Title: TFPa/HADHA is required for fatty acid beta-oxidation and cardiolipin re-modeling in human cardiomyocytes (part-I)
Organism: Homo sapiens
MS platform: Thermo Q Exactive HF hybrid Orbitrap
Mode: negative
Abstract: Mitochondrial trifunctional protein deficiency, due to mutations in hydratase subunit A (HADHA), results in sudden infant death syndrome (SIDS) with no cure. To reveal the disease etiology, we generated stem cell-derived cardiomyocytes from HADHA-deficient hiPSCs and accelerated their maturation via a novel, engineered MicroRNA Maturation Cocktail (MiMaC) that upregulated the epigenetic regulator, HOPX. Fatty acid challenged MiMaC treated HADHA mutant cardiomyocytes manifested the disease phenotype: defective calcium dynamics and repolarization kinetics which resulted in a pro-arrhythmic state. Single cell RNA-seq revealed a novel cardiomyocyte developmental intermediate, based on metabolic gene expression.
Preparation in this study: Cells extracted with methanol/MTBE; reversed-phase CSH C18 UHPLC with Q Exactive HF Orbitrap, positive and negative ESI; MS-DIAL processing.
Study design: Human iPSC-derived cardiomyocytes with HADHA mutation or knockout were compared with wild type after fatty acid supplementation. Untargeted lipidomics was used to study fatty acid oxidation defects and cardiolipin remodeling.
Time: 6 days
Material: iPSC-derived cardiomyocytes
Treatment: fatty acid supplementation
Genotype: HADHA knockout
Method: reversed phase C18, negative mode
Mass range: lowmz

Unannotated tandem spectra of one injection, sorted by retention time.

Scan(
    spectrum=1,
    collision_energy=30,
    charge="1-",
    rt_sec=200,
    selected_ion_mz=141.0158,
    mz=[103.0088, 137.5191, 84.6427, 141.0197, 98.8299],
    y=[999, 967, 926, 921, 883]
)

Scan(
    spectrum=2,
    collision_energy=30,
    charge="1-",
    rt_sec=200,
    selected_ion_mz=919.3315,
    mz=[919.3311, 214.8220, 383.3600, 147.0888, 304.2401, 162.9839, 84.1119, 172.9669],
    y=[999, 209, 34, 33, 33, 31, 28, 27]
)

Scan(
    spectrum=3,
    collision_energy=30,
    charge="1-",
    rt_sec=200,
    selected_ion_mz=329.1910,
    mz=[329.1911, 314.1678, 313.1611, 283.2640],
    y=[999, 82, 32, 14]
)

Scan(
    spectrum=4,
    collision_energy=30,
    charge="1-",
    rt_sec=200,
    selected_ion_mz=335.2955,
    mz=[335.2957, 265.0486, 83.8215],
    y=[999, 20, 16]
)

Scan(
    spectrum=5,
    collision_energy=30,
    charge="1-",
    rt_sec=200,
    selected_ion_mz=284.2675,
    mz=[284.2677, 71.0652],
    y=[999, 12]
)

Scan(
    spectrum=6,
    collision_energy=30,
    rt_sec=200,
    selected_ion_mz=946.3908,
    mz=[946.3848, 78.9576, 421.1602, 422.1602, 884.3481, 492.2057, 902.3655, 491.2030, 330.1958, 578.1011],
    y=[999, 121, 85, 52, 21, 20, 18, 17, 16, 14]
)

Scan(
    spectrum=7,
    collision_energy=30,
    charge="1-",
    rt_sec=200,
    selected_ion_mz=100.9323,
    mz=[100.9323, 74.0016],
    y=[999, 21]
)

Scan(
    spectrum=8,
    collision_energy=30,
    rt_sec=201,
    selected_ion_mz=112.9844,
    mz=[98.9555, 84.0125],
    y=[999, 868]
)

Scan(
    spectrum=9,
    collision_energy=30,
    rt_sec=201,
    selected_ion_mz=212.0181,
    mz=[148.1121, 146.0965, 141.0003, 92.0492, 136.0427, 156.0116],
    y=[999, 518, 314, 278, 230, 215]
)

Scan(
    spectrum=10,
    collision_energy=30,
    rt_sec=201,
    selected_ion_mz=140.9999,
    mz=[80.9292, 104.9843],
    y=[999, 910]
)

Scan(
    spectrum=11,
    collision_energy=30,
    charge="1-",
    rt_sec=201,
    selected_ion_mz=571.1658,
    mz=[571.1662, 481.2987, 78.9578, 148.9995, 480.2923, 179.0096, 405.1225, 96.0806],
    y=[999, 53, 30, 19, 14, 9, 9, 8]
)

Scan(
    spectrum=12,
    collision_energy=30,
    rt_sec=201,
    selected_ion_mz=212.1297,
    mz=[148.1121, 146.0964, 141.0003, 92.0494, 136.0426, 156.0115, 134.0274],
    y=[999, 489, 341, 315, 232, 223, 55]
)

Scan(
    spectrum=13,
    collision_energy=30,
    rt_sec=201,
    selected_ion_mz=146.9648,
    mz=[80.8511, 97.3062, 78.7164, 74.7217, 111.3860, 91.2655],
    y=[999, 979, 895, 864, 827, 786]
)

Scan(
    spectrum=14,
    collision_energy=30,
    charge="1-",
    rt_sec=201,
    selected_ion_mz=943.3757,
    mz=[943.3755, 78.9578, 329.1911, 571.1682, 901.3640, 304.2567, 551.2117, 235.8378, 479.2034],
    y=[999, 89, 60, 29, 25, 23, 8, 7, 6]
)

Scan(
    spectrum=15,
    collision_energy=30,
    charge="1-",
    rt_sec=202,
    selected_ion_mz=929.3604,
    mz=[929.3599, 78.9577, 901.3628, 571.1654, 409.1581],
    y=[999, 634, 210, 202, 50]
)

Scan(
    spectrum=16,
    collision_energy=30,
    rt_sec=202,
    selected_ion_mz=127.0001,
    mz=[121.0498, 117.0155, 70.0407, 104.0763, 77.9852, 79.9773, 122.0475, 70.8818, 102.8688, 101.9101],
    y=[999, 989, 924, 909, 887, 873, 864, 857, 851, 846]
)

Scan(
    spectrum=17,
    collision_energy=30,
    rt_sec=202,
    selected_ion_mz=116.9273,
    mz=[116.9269, 99.9245, 90.0081],
    y=[999, 195, 50]
)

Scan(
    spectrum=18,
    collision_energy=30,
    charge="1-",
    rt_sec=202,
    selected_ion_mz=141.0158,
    mz=[141.0195, 114.0091, 90.0383],
    y=[999, 271, 259]
)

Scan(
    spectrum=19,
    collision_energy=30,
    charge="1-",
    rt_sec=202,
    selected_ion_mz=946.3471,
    mz=[808.2677, 234.9193, 354.0829, 101.8943],
    y=[999, 936, 908, 897]
)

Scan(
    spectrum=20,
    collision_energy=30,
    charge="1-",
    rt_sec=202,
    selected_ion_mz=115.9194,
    mz=[115.9194, 89.0132, 99.9246, 92.9338],
    y=[999, 406, 245, 69]
)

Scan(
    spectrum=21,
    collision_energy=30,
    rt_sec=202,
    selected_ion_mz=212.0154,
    mz=[148.1122, 146.0964, 92.0493, 141.0005, 136.0427, 156.0118],
    y=[999, 451, 278, 259, 222, 181]
)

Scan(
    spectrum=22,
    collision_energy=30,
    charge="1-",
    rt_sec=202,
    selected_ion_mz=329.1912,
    mz=[329.1912, 314.1676, 246.9814, 141.0159, 204.9706, 313.1604, 283.2653, 246.8991, 247.0172, 141.0515],
    y=[999, 70, 55, 51, 48, 30, 15, 13, 9, 9]
)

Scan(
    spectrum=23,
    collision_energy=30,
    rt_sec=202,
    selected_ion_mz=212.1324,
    mz=[148.1122, 146.0966, 141.0004, 92.0493, 136.0426, 156.0114, 134.0270],
    y=[999, 438, 296, 270, 213, 200, 51]
)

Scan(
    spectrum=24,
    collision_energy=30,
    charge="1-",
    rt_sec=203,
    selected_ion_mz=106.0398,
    mz=[106.0399, 79.2636, 93.2753],
    y=[999, 30, 29]
)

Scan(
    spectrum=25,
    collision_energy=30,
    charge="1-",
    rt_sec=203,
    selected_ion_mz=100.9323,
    mz=[100.9323, 99.9246, 101.0594, 101.0993],
    y=[999, 668, 7, 6]
)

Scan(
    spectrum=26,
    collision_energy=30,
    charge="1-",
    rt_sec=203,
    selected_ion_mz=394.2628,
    mz=[342.0632, 274.8788, 83.0438, 75.9964],
    y=[999, 984, 932, 832]
)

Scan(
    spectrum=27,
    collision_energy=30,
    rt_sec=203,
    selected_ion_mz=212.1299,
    mz=[148.1121, 146.0964, 141.0005, 92.0492, 136.0426, 156.0115],
    y=[999, 427, 306, 286, 201, 183]
)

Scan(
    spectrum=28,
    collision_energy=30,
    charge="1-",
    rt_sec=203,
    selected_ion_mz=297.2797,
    mz=[297.2796, 92.9265],
    y=[999, 26]
)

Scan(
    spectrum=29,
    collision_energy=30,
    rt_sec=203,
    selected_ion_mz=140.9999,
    mz=[114.0087, 105.0350],
    y=[999, 854]
)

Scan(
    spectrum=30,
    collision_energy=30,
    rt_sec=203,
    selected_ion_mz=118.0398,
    mz=[118.0401, 91.0290, 100.9244],
    y=[999, 660, 254]
)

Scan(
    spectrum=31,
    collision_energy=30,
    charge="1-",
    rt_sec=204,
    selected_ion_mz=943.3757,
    mz=[943.3757, 362.3160, 567.4181, 234.9029],
    y=[999, 23, 21, 19]
)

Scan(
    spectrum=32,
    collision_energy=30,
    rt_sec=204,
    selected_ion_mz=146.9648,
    mz=[96.7661, 89.2954],
    y=[999, 888]
)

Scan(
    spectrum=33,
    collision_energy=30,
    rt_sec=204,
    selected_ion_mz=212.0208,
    mz=[148.1122, 146.0966, 141.0004, 92.0493, 136.0427, 156.0116, 134.0271],
    y=[999, 471, 294, 287, 234, 192, 56]
)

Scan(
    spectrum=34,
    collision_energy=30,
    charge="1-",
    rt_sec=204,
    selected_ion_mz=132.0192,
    mz=[77.0133, 91.0289, 98.8920],
    y=[999, 434, 203]
)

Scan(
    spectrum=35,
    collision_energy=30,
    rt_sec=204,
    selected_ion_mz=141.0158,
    mz=[141.0192, 114.0084, 82.9771],
    y=[999, 248, 202]
)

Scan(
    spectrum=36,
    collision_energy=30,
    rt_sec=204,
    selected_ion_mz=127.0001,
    mz=[126.9038],
    y=[999]
)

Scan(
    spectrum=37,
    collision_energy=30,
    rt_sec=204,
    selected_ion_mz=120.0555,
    mz=[120.0555, 92.9224, 107.4516],
    y=[999, 63, 52]
)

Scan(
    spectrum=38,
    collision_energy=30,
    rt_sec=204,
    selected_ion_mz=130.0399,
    mz=[130.0402, 89.0136, 75.9790],
    y=[999, 238, 122]
)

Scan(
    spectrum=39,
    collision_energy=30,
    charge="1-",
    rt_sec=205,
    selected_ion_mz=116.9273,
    mz=[116.9272, 99.9246],
    y=[999, 212]
)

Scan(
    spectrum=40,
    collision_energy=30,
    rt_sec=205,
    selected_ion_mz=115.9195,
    mz=[115.9195, 89.0133, 99.9243, 89.0342, 106.1255],
    y=[999, 513, 154, 60, 60]
)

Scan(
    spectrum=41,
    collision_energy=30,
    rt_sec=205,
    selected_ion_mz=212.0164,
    mz=[148.1122, 146.0964, 141.0005, 92.0493, 156.0116, 136.0427, 212.0130, 134.0268],
    y=[999, 410, 273, 253, 201, 193, 66, 55]
)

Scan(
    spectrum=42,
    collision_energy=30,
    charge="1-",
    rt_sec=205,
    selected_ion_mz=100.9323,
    mz=[100.9323, 99.9246],
    y=[999, 691]
)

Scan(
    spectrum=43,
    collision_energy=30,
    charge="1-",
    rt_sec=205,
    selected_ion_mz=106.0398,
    mz=[106.0399, 102.8139, 88.2598],
    y=[999, 27, 26]
)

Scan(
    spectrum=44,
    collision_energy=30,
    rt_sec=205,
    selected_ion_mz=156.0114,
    mz=[156.0115, 92.0493, 129.0444, 78.9719],
    y=[999, 427, 22, 21]
)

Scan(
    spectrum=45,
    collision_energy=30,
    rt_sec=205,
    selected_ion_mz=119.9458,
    mz=[100.4278, 116.0366],
    y=[999, 903]
)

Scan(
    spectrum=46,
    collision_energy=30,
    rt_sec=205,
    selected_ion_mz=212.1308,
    mz=[148.1121, 146.0965, 92.0493, 141.0004, 156.0115, 136.0426, 134.0271],
    y=[999, 398, 317, 304, 237, 215, 55]
)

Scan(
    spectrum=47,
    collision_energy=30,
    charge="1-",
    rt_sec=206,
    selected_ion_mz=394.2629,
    mz=[220.7132, 136.1744, 124.3276, 78.5972, 174.8829],
    y=[999, 523, 492, 477, 427]
)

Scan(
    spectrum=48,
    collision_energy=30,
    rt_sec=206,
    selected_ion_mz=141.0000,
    mz=[72.0371, 94.3221],
    y=[999, 936]
)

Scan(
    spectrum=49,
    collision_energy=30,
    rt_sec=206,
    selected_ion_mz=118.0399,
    mz=[118.0400, 91.0290, 100.9247, 111.9957],
    y=[999, 561, 525, 95]
)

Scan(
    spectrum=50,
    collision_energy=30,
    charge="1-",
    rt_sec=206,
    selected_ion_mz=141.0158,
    mz=[141.0197, 99.3417, 124.5336, 108.4389, 139.4599, 70.2904],
    y=[999, 285, 258, 241, 240, 232]
)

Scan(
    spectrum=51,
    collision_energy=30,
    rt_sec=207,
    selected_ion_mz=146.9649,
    mz=[113.9236, 75.8591, 113.3112, 70.9198],
    y=[999, 933, 910, 806]
)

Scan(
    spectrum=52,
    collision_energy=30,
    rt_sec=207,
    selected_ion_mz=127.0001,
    mz=[126.9042],
    y=[999]
)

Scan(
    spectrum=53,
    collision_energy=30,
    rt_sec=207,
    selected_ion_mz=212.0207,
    mz=[148.1122, 146.0965, 141.0004, 92.0494, 156.0116, 136.0429, 134.0268],
    y=[999, 457, 330, 291, 232, 207, 67]
)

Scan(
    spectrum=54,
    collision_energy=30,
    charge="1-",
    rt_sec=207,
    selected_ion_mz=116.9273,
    mz=[116.9271, 99.9245, 90.0085],
    y=[999, 210, 14]
)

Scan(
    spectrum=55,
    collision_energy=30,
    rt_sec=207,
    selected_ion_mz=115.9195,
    mz=[115.9195, 89.0131, 99.9245],
    y=[999, 267, 176]
)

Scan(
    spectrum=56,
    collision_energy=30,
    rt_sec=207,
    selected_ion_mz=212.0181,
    mz=[148.1121, 146.0965, 92.0493, 141.0004, 136.0426, 156.0115],
    y=[999, 446, 303, 300, 204, 178]
)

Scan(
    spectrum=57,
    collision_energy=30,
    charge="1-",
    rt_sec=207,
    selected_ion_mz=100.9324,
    mz=[100.9323, 99.9246, 100.9524],
    y=[999, 676, 8]
)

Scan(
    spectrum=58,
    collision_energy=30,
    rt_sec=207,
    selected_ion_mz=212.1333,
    mz=[148.1122, 146.0965, 141.0004, 92.0494, 136.0426, 156.0116],
    y=[999, 491, 306, 288, 246, 202]
)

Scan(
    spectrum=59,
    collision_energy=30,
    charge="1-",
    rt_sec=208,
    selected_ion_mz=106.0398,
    mz=[106.0399, 73.0671],
    y=[999, 29]
)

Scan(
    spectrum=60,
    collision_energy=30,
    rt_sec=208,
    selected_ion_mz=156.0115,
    mz=[156.0115, 92.0493, 79.9801],
    y=[999, 389, 16]
)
